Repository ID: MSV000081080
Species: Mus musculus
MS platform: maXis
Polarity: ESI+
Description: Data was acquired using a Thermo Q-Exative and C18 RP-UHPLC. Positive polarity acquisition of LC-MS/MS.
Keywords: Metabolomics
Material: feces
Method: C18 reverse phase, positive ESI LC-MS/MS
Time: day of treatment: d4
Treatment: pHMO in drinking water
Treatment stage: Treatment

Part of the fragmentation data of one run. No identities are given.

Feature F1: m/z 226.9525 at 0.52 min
very strong: m/z 163.0582
strong: m/z 145.0467; 162.0543
medium: m/z 85.9061; 90.9765; 110.0728; 118.0398; 120.0816; 125.0703; 134.0583; 135.0640; 144.0483; 148.0862; 156.9760; 164.0369; 164.0630; 165.0357; 166.9577
weak: m/z 84.0406; 104.0588; 104.9551; 108.0539; 118.0570; 118.9682; 127.0859; 130.0863; 136.0413; 136.0645; 139.9670; 140.1152; 168.1221; 169.0386; 192.0494; 207.1141; 213.1129; 225.1692

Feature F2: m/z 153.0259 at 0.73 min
very strong: m/z 117.0565
strong: m/z 89.0373; 116.0475; 128.0485; 145.0527
medium: m/z 96.0836; 114.0267; 117.0266; 118.0403; 118.0590; 129.0506; 139.0065; 144.0443; 146.0627
weak: m/z 90.0436; 93.0639; 101.0350; 114.9989; 119.0494; 123.0441; 127.0588; 143.0029; 151.0362; 151.1168

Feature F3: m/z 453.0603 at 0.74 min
very strong: m/z 351.0280
strong: m/z 146.0599; 203.9978; 222.0078; 240.0173; 264.0175; 333.0167
medium: m/z 86.0984; 116.0682; 120.0795; 132.1005; 136.0718; 176.0068; 183.0421; 185.9855; 192.0467; 200.0512; 201.1283; 205.0362; 209.0494; 230.0429; 232.0185; 243.0135; 243.1182; 244.1292; 246.0083; 246.0439; 247.0775; 247.1268; 269.9773; 274.0955; 278.0117; 334.0226; 349.0517; 352.0360; 369.0455

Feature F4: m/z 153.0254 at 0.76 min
very strong: m/z 117.0567; 128.0486
strong: m/z 89.0390; 116.0477; 145.0534
medium: m/z 84.9649; 90.0443; 107.0508; 116.9285; 117.0286; 118.0631; 118.9229; 120.0228; 125.0055; 125.0255; 129.0753; 130.0270; 132.0500; 144.0510; 146.0648; 150.9725
weak: m/z 61.9569; 93.0293; 96.0777; 102.0425; 106.0636; 112.0483; 126.9758; 128.8306; 131.0377; 134.9429; 135.0310

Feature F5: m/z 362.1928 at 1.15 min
very strong: m/z 140.0703; 200.1283
strong: m/z 86.0977; 102.0567; 159.0758; 201.1320; 203.1034
medium: m/z 84.0423; 110.0759; 128.1165; 132.0874; 135.0715; 141.0630; 150.0898; 159.9772; 164.1099; 168.0643; 182.1164; 183.1176; 185.1721; 186.1114; 187.9935; 197.1252; 203.0599; 206.1137; 212.1363; 213.1422; 223.0500; 226.0438; 270.1461; 306.9151; 307.1683; 309.1948; 321.0930; 325.1694; 343.2086

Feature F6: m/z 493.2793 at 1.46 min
very strong: m/z 493.2809
strong: m/z 155.1163; 200.1267; 260.0542
medium: m/z 84.0806; 88.0473; 91.0573; 110.0707; 112.1087; 116.0737; 130.1428; 138.0581; 155.0900; 162.0532; 175.0772; 198.1606; 203.1193; 208.0621; 209.0655; 212.1769; 229.2009; 240.1692; 246.0033; 246.0351; 251.0731; 257.1591; 265.0868; 282.0291; 323.1493; 331.2133; 334.0812; 335.9588; 336.0790; 392.2156; 464.2568; 476.2556

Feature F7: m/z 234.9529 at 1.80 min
very strong: m/z 234.9506
strong: m/z 216.9392
medium: m/z 84.0806; 84.9615; 99.9869; 132.0448; 134.9427; 160.9139; 163.0290; 166.9588; 168.9253; 181.9267; 183.9541; 189.0933; 190.9102; 193.9575; 194.9471; 198.9315; 199.0655; 200.0231; 200.9248; 204.9366; 210.9258; 213.9381; 218.9329; 222.9371
weak: m/z 133.0022; 138.1103; 141.0696; 143.9697; 173.0733; 174.0132; 186.9373; 212.9622; 219.0568; 224.0396

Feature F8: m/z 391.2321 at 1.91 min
very strong: m/z 391.2310
medium: m/z 111.0678; 115.0820; 120.0816; 132.0821; 133.1054; 143.1099; 166.0840; 170.0590; 175.0956; 183.0815; 189.0743; 193.0974; 201.1391; 206.0366; 213.1334; 224.1140; 246.9589; 263.1005; 266.1061; 272.1735; 283.1541; 286.0349; 299.9238; 320.9077; 328.8658; 334.0994; 338.1522; 338.8838; 339.8945; 348.8366; 349.8584; 350.8817; 366.8824; 389.2464
weak: m/z 124.0716

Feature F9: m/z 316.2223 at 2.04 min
very strong: m/z 259.1183; 277.1316
strong: m/z 151.0596; 231.0786; 302.1249
medium: m/z 116.0689; 117.0626; 118.0850; 120.0787; 123.0552; 126.0637; 127.0714; 128.1188; 129.0634; 143.8840; 151.0192; 164.0282; 174.0541; 176.0733; 181.0217; 189.1037; 196.0799; 201.0649; 217.1573; 224.0517; 232.1117; 233.1400; 234.1237; 255.1167; 260.1148; 277.0460; 283.8171; 284.1131; 284.1442; 297.0562; 305.8957

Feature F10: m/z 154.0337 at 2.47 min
very strong: m/z 128.0490
strong: m/z 146.0595
medium: m/z 130.0640
weak: m/z 89.0367; 89.0521; 97.9674; 103.0542; 104.0648; 105.9941; 114.0309; 116.0464; 116.9295; 117.0549; 118.0726; 129.0329; 129.0518; 131.0288; 132.0424; 133.9800; 143.0006; 145.0510; 147.0719; 147.0898; 148.0582; 148.0993

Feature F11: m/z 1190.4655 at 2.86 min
very strong: m/z 204.0877; 748.3708
strong: m/z 168.0666; 424.1826
medium: m/z 85.0329; 126.0537; 126.0702; 128.9977; 129.0573; 139.0745; 144.0649; 186.0756; 189.0496; 197.0928; 241.1204; 314.1299; 318.1345; 332.1371; 350.1462; 351.1421; 366.1248; 425.1877; 484.2343; 502.2485; 528.2341; 554.2380; 558.2277; 564.2464; 565.2617; 615.3320; 749.3653; 749.5051; 773.7042; 932.1343; 1155.8339
weak: m/z 98.0586

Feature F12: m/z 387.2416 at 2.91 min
very strong: m/z 173.1282
strong: m/z 86.0954; 110.0719; 115.0515; 129.1008; 130.0506; 130.0883; 147.1157; 195.0762
medium: m/z 121.0980; 136.0758; 143.1155; 156.0744; 157.0611; 157.0832; 158.1170; 159.0889; 160.0622; 170.1124; 171.1121; 187.0911; 187.1629; 202.0524; 207.0554; 215.1336; 223.0828; 236.0173; 269.0947; 271.0999; 278.1009; 285.1004; 296.0493; 331.1645; 371.1655; 374.2103; 385.2150

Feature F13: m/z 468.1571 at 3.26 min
very strong: m/z 468.1575
medium: m/z 120.0790; 136.0746; 206.1186; 236.1286
weak: m/z 84.0824; 127.0812; 137.0597; 147.0459; 148.0689; 149.0625; 156.0793; 159.0916; 162.0777; 167.0820; 170.0643; 171.1199; 177.0580; 185.1612; 191.0608; 201.1269; 204.1053; 215.1411; 227.1007; 235.1181; 249.0946; 250.1479; 272.1176; 303.1291; 307.1959; 323.1006; 324.2296; 330.1857; 410.1184; 455.2534; 465.1976

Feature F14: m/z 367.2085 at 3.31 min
very strong: m/z 367.2060
strong: m/z 120.0811
medium: m/z 96.9331; 109.0656; 118.0647; 119.0829; 122.0691; 135.0785; 136.0736; 144.1010; 147.1197; 156.0782; 157.0936; 162.0861; 173.1277; 178.1346; 183.1163; 185.1385; 197.0679; 202.1020; 207.1113; 231.1109; 246.1629; 248.1193; 249.1263; 253.1075; 254.1458; 268.0634; 280.2134; 293.1303; 295.1096; 304.1283; 308.1910; 341.1308; 350.2277; 365.1929

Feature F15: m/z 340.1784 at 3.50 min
very strong: m/z 91.0525; 112.1102; 131.0880; 189.0425; 243.9685; 264.0701
strong: m/z 89.0613; 107.0885; 110.0633; 116.0688; 139.1190; 151.0843; 152.1076; 153.0044; 157.1030; 163.1229; 166.0898; 170.0658; 177.0185; 179.0716; 182.0501; 187.0307; 193.0919; 203.0722; 223.0707; 238.1484; 250.1637; 255.1141; 257.0762; 257.1099; 265.0670; 267.0586; 269.1342; 283.0855; 319.1190; 337.6677

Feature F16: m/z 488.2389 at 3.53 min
very strong: m/z 166.0505
strong: m/z 138.0538
medium: m/z 108.0434; 109.0490; 116.0699; 120.0801; 122.0589; 126.0547; 129.1052; 233.1299; 243.0857; 295.1645
weak: m/z 124.0434; 130.0900; 137.0668; 139.0578; 148.0390; 170.1141; 178.0910; 181.0489; 185.0904; 187.1437; 197.0901; 197.1290; 199.1400; 200.1316; 203.1349; 213.1282; 244.1233; 277.1890; 280.1282; 307.1289; 323.1962; 360.1441; 444.1035; 488.2380

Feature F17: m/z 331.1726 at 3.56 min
very strong: m/z 259.1514
strong: m/z 331.1721
medium: m/z 267.1021
weak: m/z 86.1234; 107.0506; 126.0212; 130.0670; 135.1152; 145.0619; 146.0614; 151.1083; 158.0955; 161.0618; 171.0576; 171.1176; 175.1115; 187.0829; 187.1140; 196.0673; 199.0319; 201.0619; 204.0816; 213.1711; 225.0902; 233.0734; 241.1969; 245.0694; 247.0763; 251.1796; 253.0915; 254.2060; 260.1526; 270.1178; 287.1522; 304.1678; 329.1917

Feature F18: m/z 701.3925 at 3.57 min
very strong: m/z 701.3925
weak: m/z 115.0868; 116.0708; 137.0612; 162.0886; 167.0692; 169.0948; 176.0729; 180.0993; 187.1067; 195.1081; 197.0986; 197.1294; 200.1384; 201.1233; 213.0884; 226.1202; 227.0041; 228.1417; 229.1202; 229.1544; 286.1371; 303.1217; 328.2008; 342.2002; 348.1463; 372.1812; 373.1763; 437.2375; 440.2357; 445.1964; 458.1811; 496.2930; 497.2411; 528.2391; 644.0204

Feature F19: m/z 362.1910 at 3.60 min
very strong: m/z 110.0686; 120.0834; 170.0625; 171.0587; 184.0694; 184.1270; 201.0803; 201.1268; 222.0936; 241.1608; 259.0963
strong: m/z 93.0677; 122.0713; 123.0838; 136.0769; 167.1647; 173.1385; 174.0529; 183.1227; 185.1045; 185.1289; 187.0821; 189.1297; 193.0856; 199.1159; 215.0387; 228.1092; 247.0871; 250.1621; 261.1530; 268.1773; 271.0989; 286.1190; 295.1370; 313.0556; 355.9644

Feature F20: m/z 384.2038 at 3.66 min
very strong: m/z 180.1013; 384.2065
strong: m/z 82.0694; 89.9227; 98.0591; 99.0091; 109.0947; 110.0757; 110.9757; 115.0523; 120.0794; 125.0968; 136.0783; 147.0609; 186.1328; 199.1088; 204.0679; 209.1096; 211.0924; 237.1606; 243.1160; 260.1574; 261.0960; 266.1121; 268.0961; 269.1909; 271.0892; 277.1395; 284.8126; 303.0774; 305.1117; 322.1341; 325.9739; 338.0647; 368.2036; 369.2030

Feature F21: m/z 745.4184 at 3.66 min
very strong: m/z 745.4182
weak: m/z 112.0884; 137.0890; 156.0756; 171.1507; 183.1475; 187.1122; 195.0722; 211.1419; 213.1245; 225.1093; 229.1146; 233.1638; 244.1274; 256.1306; 263.1068; 271.1776; 284.1388; 302.1624; 314.1846; 325.1717; 340.1771; 364.2080; 399.2614; 401.1706; 428.2047; 440.1525; 447.1157; 455.1805; 481.2367; 487.1552; 494.2318; 530.2610; 555.2250; 694.3984; 743.3544

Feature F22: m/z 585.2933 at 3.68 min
very strong: m/z 166.0500
strong: m/z 295.1650
medium: m/z 122.0596; 138.0546; 167.0529; 585.2902
weak: m/z 108.0438; 109.0518; 116.0698; 120.0803; 121.0813; 126.0559; 139.0581; 148.0382; 170.1171; 181.0983; 200.1390; 228.1314; 233.1645; 251.1397; 261.1517; 263.1410; 276.1704; 277.1517; 296.1703; 323.1605; 470.2288; 541.2639; 542.2640

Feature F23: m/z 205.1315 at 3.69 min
very strong: m/z 107.0484; 165.0683; 171.0389; 173.0415
strong: m/z 131.0506; 161.0258; 162.0335; 163.0225; 164.0287; 166.0773; 172.0251; 176.0328; 178.0781; 179.0338; 179.0860; 180.0434; 182.0403; 184.9893; 185.0359; 189.0708; 191.0864; 194.0705; 197.0592; 203.0014; 203.0880
medium: m/z 95.0478; 120.0590; 121.0673; 145.0366; 146.0349; 152.0607; 158.0296; 168.0457; 181.0650; 194.0424; 202.0787

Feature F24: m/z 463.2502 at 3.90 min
very strong: m/z 391.2300; 463.2510
medium: m/z 392.2331
weak: m/z 84.0823; 85.0292; 116.0565; 119.1023; 120.0795; 131.0855; 142.0842; 147.0446; 154.0881; 156.0745; 159.0814; 161.0625; 165.0913; 171.1484; 179.0688; 191.1191; 192.0981; 202.0480; 208.1345; 225.1620; 235.1202; 244.0743; 263.0370; 267.0615; 299.1581; 310.0693; 318.1179; 393.2332; 394.2455; 460.2167; 460.2834; 461.2905

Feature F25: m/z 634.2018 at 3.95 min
very strong: m/z 536.2345
medium: m/z 537.2373; 538.2355
weak: m/z 500.2111; 518.2238; 554.2471

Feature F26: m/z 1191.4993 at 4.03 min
very strong: m/z 462.2662; 480.2776
strong: m/z 463.2688; 481.2786; 498.2875
medium: m/z 337.2498; 499.2918; 516.2996; 1031.5864; 1032.5913
weak: m/z 126.0223; 286.1727; 319.2421; 433.1665; 439.1767; 462.3533; 463.3304; 464.2718; 478.2540; 482.2768; 497.2809; 520.2659; 536.2488; 542.2617; 596.2573; 995.5688; 997.5521; 1013.5739; 1014.5741; 1015.5746; 1033.5983; 1055.4744; 1094.5314; 1111.5414; 1112.5474; 1113.5530

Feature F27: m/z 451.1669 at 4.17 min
very strong: m/z 369.0637; 387.0719
strong: m/z 370.0661
medium: m/z 110.0707; 111.0740; 120.0458; 135.1151; 156.0740; 171.1199; 178.0806; 187.0711; 211.0755; 211.1470; 219.0785; 229.0754; 235.1003; 247.0857; 253.0825; 255.0895; 256.0921; 271.1234; 295.1240; 333.1765; 351.1823; 369.2007; 388.0778; 409.1127; 433.2206; 449.1786; 449.3437; 451.1656
weak: m/z 162.0506; 168.1416; 272.1274; 387.2122; 433.1570

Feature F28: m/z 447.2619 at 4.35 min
very strong: m/z 375.2361; 447.2561
medium: m/z 140.1056; 376.2371
weak: m/z 107.0858; 120.0837; 124.0755; 136.0627; 137.0657; 142.1205; 147.1175; 151.1090; 162.1393; 184.1684; 185.1348; 223.1422; 292.1136; 351.1836; 367.1730; 369.1884; 377.2409; 445.2595

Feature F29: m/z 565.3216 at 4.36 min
very strong: m/z 565.3190
strong: m/z 137.0605; 177.0550; 311.1794; 563.3544
medium: m/z 110.0708; 115.0885; 116.0723; 146.0573; 147.1131; 163.0762; 179.0700; 187.0792; 188.0371; 195.1128; 212.1663; 229.1542; 230.1571; 234.1522; 250.1452; 255.1389; 261.1177; 267.1697; 277.2119; 305.1416; 312.1999; 329.1436; 331.1556; 372.1494; 428.1406; 443.1953; 470.2856; 486.2736; 525.3160; 525.3494; 545.3510

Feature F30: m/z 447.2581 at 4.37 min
very strong: m/z 375.2360; 447.2561
strong: m/z 376.2401
weak: m/z 107.0817; 120.0804; 121.0623; 124.0745; 136.0629; 140.1065; 143.0862; 145.0971; 159.0908; 169.1340; 225.0585; 253.1911; 299.1986; 333.1711; 351.1820; 377.2402; 445.2552
